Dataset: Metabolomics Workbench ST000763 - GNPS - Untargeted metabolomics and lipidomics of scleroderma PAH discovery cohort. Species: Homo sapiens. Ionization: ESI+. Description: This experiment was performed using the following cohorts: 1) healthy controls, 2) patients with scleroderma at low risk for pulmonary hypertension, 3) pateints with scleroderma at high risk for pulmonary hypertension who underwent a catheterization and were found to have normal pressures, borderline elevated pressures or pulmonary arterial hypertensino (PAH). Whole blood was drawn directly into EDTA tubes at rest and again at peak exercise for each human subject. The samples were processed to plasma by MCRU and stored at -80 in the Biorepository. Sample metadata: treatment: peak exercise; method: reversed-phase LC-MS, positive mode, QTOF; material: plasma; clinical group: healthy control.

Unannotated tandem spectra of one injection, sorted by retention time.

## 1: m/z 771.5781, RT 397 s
184.073 100
185.076 15
599.503 5
723.491 9
760.584 59
761.590 3
762.592 3

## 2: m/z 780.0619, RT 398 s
184.073 42
478.326 8
479.333 3
504.347 12
505.347 4
526.323 2
577.516 3
578.521 2
651.934 4
720.531 3
739.461 2
760.579 7
761.585 4
780.059 100

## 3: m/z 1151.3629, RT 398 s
184.073 8
599.503 3
723.488 7
760.585 85
761.580 7
781.595 2
782.564 100
783.570 8
1151.363 37

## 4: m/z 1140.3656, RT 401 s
184.070 10
748.579 10
750.525 13
750.544 5
760.584 100
760.606 66
761.593 32
762.570 9
770.626 5
786.569 7
786.592 22
787.619 13
834.604 8
835.557 5

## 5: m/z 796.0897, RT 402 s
184.073 61
185.075 8
782.557 3
786.597 73
787.602 100
788.604 60
796.085 5

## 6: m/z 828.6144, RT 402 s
184.073 12
769.523 1
770.603 15
828.610 100

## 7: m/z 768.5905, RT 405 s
184.073 17
579.535 1
627.535 35
768.584 100

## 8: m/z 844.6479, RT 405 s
184.073 12
786.600 100
844.646 29

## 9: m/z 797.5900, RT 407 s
184.073 40
185.076 4
603.529 3
625.518 10
749.506 13
786.598 100
787.601 9
788.604 6
789.603 5
790.611 2

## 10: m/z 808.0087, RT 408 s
184.073 42
185.076 4
749.512 2
786.598 72
787.602 100
788.603 42

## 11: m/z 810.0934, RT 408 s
124.999 3
184.073 100
626.521 3
750.510 3
786.597 3
787.605 3
808.007 2
808.580 4

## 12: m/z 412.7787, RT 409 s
86.098 3
124.999 3
163.016 4
319.195 100
323.225 10
412.776 44

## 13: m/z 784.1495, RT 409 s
125.000 2
184.073 100
185.076 9
760.583 3
763.585 2
782.581 2

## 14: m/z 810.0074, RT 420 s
125.001 3
184.073 100
185.077 2
604.540 2
626.521 5
750.504 13
775.503 2
784.579 2
785.576 3
785.653 2
786.583 5
787.625 8
788.606 6
788.642 2

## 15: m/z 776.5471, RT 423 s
184.073 9
294.317 3
307.299 4
385.274 100
387.289 13
390.279 6
392.292 50
508.282 7
635.539 32
758.546 4

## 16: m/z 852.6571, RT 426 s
184.074 26
185.077 5
574.498 3
764.612 5
765.604 20
765.649 3
784.579 5
792.513 3
794.602 100

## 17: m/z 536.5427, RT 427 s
252.269 5
253.273 8
254.275 4
264.268 52
265.272 100
266.276 50
271.283 3
282.279 7
283.283 12
284.288 9
506.518 8
518.522 25

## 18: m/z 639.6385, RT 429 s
88.114 37
264.269 5
280.117 1
283.267 1
510.189 3
516.521 2
534.526 12
552.508 1
552.536 8
566.233 4
566.245 6
622.316 23
639.640 100

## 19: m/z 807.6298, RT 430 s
184.073 1
504.346 2
506.362 1
579.535 3
605.551 1
624.565 11
665.458 1
720.551 2
748.556 20
788.607 1
807.629 100

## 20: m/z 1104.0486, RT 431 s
498.350 46
534.510 72
838.590 60
838.628 60
838.655 100

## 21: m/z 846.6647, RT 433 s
184.073 12
788.615 100
846.654 40

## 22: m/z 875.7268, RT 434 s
184.073 10
788.615 100

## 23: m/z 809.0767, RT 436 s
184.072 17
579.540 6
580.536 17
624.565 23
625.571 77
627.524 8
721.544 9
748.557 27
749.563 100
750.570 8
751.522 5
783.631 14
784.626 9
784.649 4

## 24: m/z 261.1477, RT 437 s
88.111 9
98.977 100
99.978 39
102.128 5
140.000 98
141.000 12
158.999 12
159.027 37
159.997 18
160.044 6
201.048 28
244.196 8

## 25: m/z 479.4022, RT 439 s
88.114 100
89.117 22

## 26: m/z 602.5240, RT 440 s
88.113 100
89.062 4
222.148 4
369.360 3
416.243 4
584.583 6

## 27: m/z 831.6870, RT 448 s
184.073 36
771.609 4
772.617 6
773.633 100

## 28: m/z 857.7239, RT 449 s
184.073 15
799.667 100
857.717 22

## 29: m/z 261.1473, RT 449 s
98.975 100
99.981 19
140.003 17
140.017 4
159.000 50
159.034 26
160.002 20
160.038 20
201.050 18

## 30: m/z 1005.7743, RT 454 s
413.265 25
615.494 100
1005.771 37

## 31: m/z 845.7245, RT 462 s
184.073 16
787.665 100
845.716 22

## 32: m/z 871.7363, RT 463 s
184.073 14
813.684 100
871.736 19

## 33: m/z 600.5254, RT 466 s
89.058 7
133.088 12
327.243 5
327.255 12
355.285 33
371.240 5
383.316 100
415.250 23
439.381 84
467.409 11
565.515 18
583.437 9
583.522 5
600.526 85

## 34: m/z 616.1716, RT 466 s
282.028 1
498.151 1
557.123 1
557.173 14
616.173 100

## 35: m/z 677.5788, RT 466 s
59.062 6
123.113 3
579.497 5
579.535 100
617.167 24

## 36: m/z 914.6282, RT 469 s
184.073 3
555.320 1
731.595 2
812.668 1
813.682 12
815.683 1
827.689 13
835.666 2
852.627 1
855.574 5
856.676 3
876.690 1
914.642 100

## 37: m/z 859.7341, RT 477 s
184.073 15
801.685 100
823.672 3
859.725 48

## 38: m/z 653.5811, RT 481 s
59.062 21
88.115 8
355.284 10
356.298 6
379.284 3
380.300 4
407.337 5
408.322 5
576.550 5
577.578 3
594.570 3
618.550 8
635.630 6
653.573 100

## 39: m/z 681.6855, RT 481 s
59.063 20
88.114 27
339.285 6
495.269 9
496.255 7
496.279 5
551.334 5
552.330 16
576.570 10
594.583 6
607.370 4
608.389 25
664.459 77
681.685 100

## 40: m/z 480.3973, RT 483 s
88.113 74
89.117 27
90.119 3
445.356 5
463.380 2
478.866 2
480.397 100

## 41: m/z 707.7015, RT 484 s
88.112 25
262.254 3
280.263 1
584.574 1
602.582 14
620.597 7
648.616 1
707.700 100

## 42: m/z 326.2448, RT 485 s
88.114 100
89.115 12
99.096 4
117.086 10
127.086 2
183.107 4
208.180 9
209.166 6
239.140 8
239.154 4
309.178 6
309.211 6
309.226 30
326.248 38

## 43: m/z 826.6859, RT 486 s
184.073 21
654.616 13
778.609 28
815.701 100
816.706 3
826.676 49

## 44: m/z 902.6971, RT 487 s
184.073 17
815.701 60
843.615 2
844.675 1
902.698 100

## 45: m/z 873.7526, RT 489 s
184.073 15
815.697 100
873.752 16

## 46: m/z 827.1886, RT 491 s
184.073 34
654.613 11
655.619 7
778.605 25
779.611 21
815.693 100
816.696 100
817.691 3
827.184 40

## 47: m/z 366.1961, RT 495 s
84.080 3
88.114 44
181.066 3
201.046 6
223.101 3
279.095 100
279.184 8
282.174 8
324.203 5
331.238 3
349.285 4
349.299 3
366.197 35

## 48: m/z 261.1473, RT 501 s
88.114 12
98.975 100
99.979 11
140.000 31
141.003 18
141.035 8
158.996 16
159.032 38
159.998 18
160.036 8
160.050 8
174.111 7
201.062 25
220.056 13

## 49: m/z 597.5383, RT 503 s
88.112 5
165.090 34
166.097 17
267.270 3
313.271 17
327.285 5
328.234 7
341.303 12
430.370 6
430.392 8
562.528 5
562.606 7
579.540 100
597.536 29

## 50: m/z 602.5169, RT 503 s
88.070 1
88.112 32
133.085 1
296.959 1
369.349 2
385.332 1
525.228 2
602.514 100

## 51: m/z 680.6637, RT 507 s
59.063 14
381.301 3
383.314 5
407.314 4
409.331 3
435.347 1
495.267 2
547.467 2
551.326 1
575.502 5
604.603 4
607.389 2
663.453 8
680.665 100

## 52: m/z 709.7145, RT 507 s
88.114 36
236.237 1
264.269 3
586.590 2
604.601 21
622.610 11
709.715 100

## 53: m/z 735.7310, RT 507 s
88.113 29
264.269 3
282.281 1
612.599 2
630.614 20
648.627 8
735.731 100

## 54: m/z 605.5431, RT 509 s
224.239 8
225.243 8
236.237 100
237.239 78
250.253 6
254.247 15
255.252 10
264.269 33
265.271 29
279.112 4
282.277 5
369.391 5
575.602 9
587.595 46

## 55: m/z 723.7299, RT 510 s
102.129 32
369.350 14
370.356 16
432.356 3
604.604 7
605.608 3
606.601 5
608.570 4
622.603 3
624.624 4
663.455 4
688.567 2
688.595 2
723.731 100

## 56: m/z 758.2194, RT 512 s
147.066 1
184.073 2
207.031 1
221.084 3
266.999 1
281.051 15
295.104 1
326.967 1
341.018 7
355.068 5
415.036 5
429.089 9
503.107 13
758.221 100

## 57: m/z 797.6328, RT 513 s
184.076 2
517.359 1
524.404 1
654.623 1
670.613 3
671.611 1
692.591 1
693.590 11
737.391 1
737.558 2
746.516 3
748.515 1
764.506 2
797.622 100

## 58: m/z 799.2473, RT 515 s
59.061 7
149.022 23
150.024 5
167.032 4
168.031 4
184.072 11
261.152 5
279.160 12
391.284 63
392.287 68
571.442 4
737.429 4
782.571 4
799.247 100

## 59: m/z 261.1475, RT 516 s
54.994 6
98.976 100
99.979 23
140.002 22
141.005 45
158.990 5
159.002 5
159.031 5
160.008 5
160.039 40
201.063 23
201.082 6
220.059 6
243.138 6

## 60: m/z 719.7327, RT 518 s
88.113 18
282.279 9
283.285 5
339.290 6
340.285 3
600.611 3
604.533 5
618.613 20
659.631 5
660.152 2
684.590 4
701.677 4
702.607 3
719.739 100

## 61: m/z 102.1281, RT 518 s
57.074 2
58.069 6
60.048 51
60.085 41
72.084 2
74.099 3
102.129 100

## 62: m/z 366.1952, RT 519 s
84.084 3
88.113 55
201.044 7
223.108 5
279.094 100
279.179 4
349.233 3
349.298 3
366.199 29

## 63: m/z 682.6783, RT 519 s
59.063 6
264.266 11
265.269 6
465.391 13
601.611 7
609.401 8
618.620 7
619.621 67
620.626 7
637.626 31
647.578 4
665.458 9
665.580 4
682.680 100

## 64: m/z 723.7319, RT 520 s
88.113 39
250.252 1
264.268 4
282.280 1
369.351 1
370.355 2
600.605 2
618.617 24
636.625 11
723.731 100

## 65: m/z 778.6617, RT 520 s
143.117 3
221.047 16
237.041 5
461.295 3
473.328 24
491.339 5
658.622 4
710.371 4
718.620 3
725.605 10
743.617 90
760.733 3
761.636 13
778.656 100

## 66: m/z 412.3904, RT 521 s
88.112 100
100.107 6
100.115 17
102.124 15
198.119 10
308.247 13
311.197 13
311.221 9
325.205 35
325.282 62
325.307 13
325.335 4
395.276 24
395.415 5

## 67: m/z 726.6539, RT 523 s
88.114 17
102.129 2
310.307 1
357.207 2
358.203 2
369.346 2
371.360 5
413.267 3
495.440 7
523.478 9
620.624 3
639.634 2
709.605 3
726.656 100

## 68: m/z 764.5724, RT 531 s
88.113 3
100.113 1
102.129 4
184.075 1
413.269 2
448.328 1
579.532 17
617.185 3
632.641 1
659.661 1
677.635 1
677.689 1
704.548 1
764.580 100

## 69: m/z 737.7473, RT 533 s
88.114 69
264.269 10
282.280 2
614.624 5
632.634 59
650.645 24
737.747 100

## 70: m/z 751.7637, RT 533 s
102.129 52
264.269 5
265.271 2
614.627 1
616.632 1
632.634 17
633.636 5
634.639 17
650.646 8
651.653 1
652.653 5
751.764 100

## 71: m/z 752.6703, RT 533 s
88.115 4
102.129 100
103.132 16
264.269 8
265.273 4
521.461 3
632.634 21
633.637 35
634.639 5
635.643 9
650.642 8
651.648 18
653.650 3
752.669 10

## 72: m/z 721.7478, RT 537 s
59.062 1
88.113 27
184.071 1
266.287 1
369.348 1
370.354 1
451.221 3
576.508 1
580.537 2
616.638 2
634.648 11
647.469 1
686.622 1
721.750 100

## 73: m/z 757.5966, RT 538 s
59.064 13
184.071 46
185.077 14
282.282 19
361.276 12
367.238 9
656.633 66
672.625 100
675.644 32
675.681 9
695.613 11
739.610 10
740.515 20
740.554 7

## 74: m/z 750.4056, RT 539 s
88.113 2
709.379 100
750.405 19

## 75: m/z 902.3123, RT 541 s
59.063 7
88.114 26
184.072 7
575.500 6
599.502 13
605.481 8
629.476 6
631.496 7
674.646 13
842.523 9
842.572 8
842.610 6
885.720 7
902.314 100

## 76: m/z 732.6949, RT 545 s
88.113 11
184.073 4
264.270 1
369.346 1
370.355 3
371.359 1
549.485 1
628.628 1
646.647 3
664.652 1
674.643 1
697.605 1
715.613 1
732.696 100

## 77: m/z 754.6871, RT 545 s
88.113 17
102.127 1
407.328 1
467.408 1
481.384 1
495.438 4
523.472 17
551.505 3
672.626 1
686.642 1
696.648 1
719.607 2
737.627 1
754.685 100

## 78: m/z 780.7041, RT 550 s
88.113 22
475.333 2
495.439 4
507.406 1
521.457 4
523.470 1
549.488 24
577.518 23
597.481 1
721.478 2
727.612 1
745.625 10
763.639 4
780.697 100

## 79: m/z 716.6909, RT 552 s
59.064 26
714.399 1
716.691 100

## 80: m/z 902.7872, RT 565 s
88.113 21
184.068 8
583.471 7
589.520 69
601.515 18
603.492 53
603.530 15
605.512 35
615.501 18
617.514 26
621.486 11
817.625 24
820.647 100
885.745 42

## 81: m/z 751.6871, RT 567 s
88.113 9
452.381 7
477.392 10
478.396 21
479.411 8
480.413 14
505.427 4
506.422 5
521.453 5
522.457 9
549.488 33
550.490 100
564.500 5
578.527 6

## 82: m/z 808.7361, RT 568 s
88.113 33
184.074 1
521.460 6
523.472 2
535.436 2
549.488 24
577.518 37
749.496 1
791.682 2
808.730 100

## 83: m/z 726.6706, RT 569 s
88.112 7
439.376 1
453.396 7
467.409 8
481.422 13
495.443 3
509.456 11
523.474 5
537.479 1
537.505 1
667.485 1
709.664 1
724.374 1
726.666 100

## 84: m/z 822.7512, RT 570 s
88.113 1
102.128 23
521.448 1
542.478 1
542.494 1
549.489 1
566.492 1
575.498 1
591.532 1
727.599 1
745.626 1
787.678 1
805.660 3
822.743 100

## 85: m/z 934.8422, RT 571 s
88.113 16
337.271 3
339.289 11
599.505 2
613.481 12
615.497 7
621.489 7
623.503 100
625.518 68
647.505 10
649.521 8
770.633 3
899.727 5
917.726 44

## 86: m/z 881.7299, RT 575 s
59.064 5
792.565 1
796.643 28
837.639 1
846.651 1
864.665 1
881.730 100

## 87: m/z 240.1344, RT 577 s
73.031 5
84.080 2
85.041 28
127.086 59
149.021 3
153.101 5
155.117 4
156.077 5
157.134 2
180.978 14
195.122 6
198.119 11
198.163 3
240.132 100

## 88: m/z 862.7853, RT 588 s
88.114 53
547.468 1
549.486 3
563.462 1
575.504 22
577.518 8
603.535 18
845.718 2
860.023 2
862.779 100

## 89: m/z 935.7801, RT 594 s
59.062 4
850.693 31
891.702 1
900.766 1
918.765 1
935.778 100

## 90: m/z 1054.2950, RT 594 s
184.075 2
221.082 4
281.054 6
295.096 2
341.006 3
355.071 14
415.048 2
429.086 6
429.102 2
503.105 9
577.117 1
577.139 2
1037.302 1
1054.293 100

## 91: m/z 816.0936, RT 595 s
184.074 100
250.250 17
516.427 10
516.509 45
518.528 5
576.507 5
798.767 18
798.797 12
